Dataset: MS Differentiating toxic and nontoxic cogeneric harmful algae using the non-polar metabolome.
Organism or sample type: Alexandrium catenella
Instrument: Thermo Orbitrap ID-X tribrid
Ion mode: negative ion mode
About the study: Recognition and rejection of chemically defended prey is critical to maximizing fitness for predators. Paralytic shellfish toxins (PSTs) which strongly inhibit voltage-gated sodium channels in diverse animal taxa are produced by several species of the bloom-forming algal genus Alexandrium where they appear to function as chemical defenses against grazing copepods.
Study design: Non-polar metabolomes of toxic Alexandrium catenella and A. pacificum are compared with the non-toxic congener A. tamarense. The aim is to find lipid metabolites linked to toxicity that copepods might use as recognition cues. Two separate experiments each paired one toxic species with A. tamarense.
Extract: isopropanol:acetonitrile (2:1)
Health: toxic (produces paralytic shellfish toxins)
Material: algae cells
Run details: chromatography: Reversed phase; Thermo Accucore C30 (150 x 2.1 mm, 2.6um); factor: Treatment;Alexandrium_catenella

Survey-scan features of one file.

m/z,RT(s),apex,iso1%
218.989,362,7.9e4,-
322.993,362,7.5e4,-
1069.757,362,7.1e4,92
1191.740,363,2.0e5,79
351.008,363,1.0e5,-
212.911,363,1.7e5,-
355.019,363,1.6e5,-
452.923,363,9.3e4,-
318.982,363,8.9e4,-
192.989,364,1.2e5,-
264.991,364,7.5e4,-
693.531,365,3.2e5,-
299.099,365,3.1e5,-
593.082,365,1.0e5,-
384.935,365,8.7e4,-
209.004,365,7.3e4,-
170.987,365,7.3e4,-
248.961,365,2.7e5,-
1147.713,365,2.7e5,86
273.017,365,1.1e5,-
368.999,365,1.0e5,-
415.021,365,8.2e4,-
259.002,366,1.5e5,-
777.565,366,1.0e5,51
194.989,366,8.6e4,-
351.008,366,8.3e4,-
401.005,366,8.5e4,-
319.002,366,7.4e4,-
320.998,367,8.2e4,-
919.631,367,8.2e4,76
694.534,368,1.6e5,-
978.704,368,8.3e4,-
602.528,368,1.7e5,47
719.547,368,1.2e5,-
629.547,369,7.1e4,-
945.647,369,2.2e5,69
1579.133,369,1.6e5,100
899.666,369,1.6e5,-
749.499,369,1.2e5,55
1312.940,369,7.1e4,100
1018.513,370,3.7e5,60
681.512,370,1.4e5,48
1241.795,370,1.3e5,93
1500.870,370,1.2e5,67
1567.853,370,7.7e4,88
723.535,370,3.5e5,47
677.545,370,2.1e5,42
1083.564,370,1.8e5,-
1063.564,370,7.3e4,-
995.577,371,4.3e5,71
1121.698,371,1.5e5,43
1143.571,371,1.2e5,95
1094.573,371,1.1e5,62
1059.624,371,1.0e5,56
1331.848,371,9.7e4,69
1111.565,371,8.8e4,84
827.566,371,8.8e4,-
1963.153,371,8.5e4,-
1913.223,371,7.4e4,-
495.009,371,7.0e4,-
1576.131,371,2.1e5,127
1499.867,371,2.0e5,-
900.669,371,1.2e5,-
1067.580,371,1.2e5,-
1123.554,371,1.1e5,80
1259.749,371,1.0e5,115
1265.672,371,1.0e5,-
1111.497,371,9.0e4,-
1207.584,371,7.9e4,111
1001.543,372,3.7e5,79
1147.546,372,3.0e5,70
1418.748,372,2.6e5,76
1028.561,372,2.4e5,64
173.436,372,1.8e5,-
1108.588,372,1.4e5,82
697.878,372,1.2e5,78
707.527,372,9.9e4,-
452.998,372,9.8e4,-
481.013,372,7.9e4,-
336.992,372,7.8e4,-
925.681,373,3.2e5,63
1266.675,373,1.5e5,-
887.624,373,1.1e5,-
599.528,373,1.1e5,-
1012.718,373,1.0e5,-
1161.562,373,1.0e5,84
1097.731,373,9.3e4,75
1066.577,373,7.3e4,-
1316.807,373,7.1e4,-
1025.712,373,7.1e4,-
883.508,373,1.5e5,-
370.994,373,1.1e5,-
973.681,373,9.1e4,-
1226.577,373,7.9e4,-
368.998,373,7.7e4,-
529.031,373,7.6e4,-
927.549,373,7.4e4,-
1848.080,374,1.3e5,152
1399.773,374,1.0e5,-
949.495,374,1.7e5,49
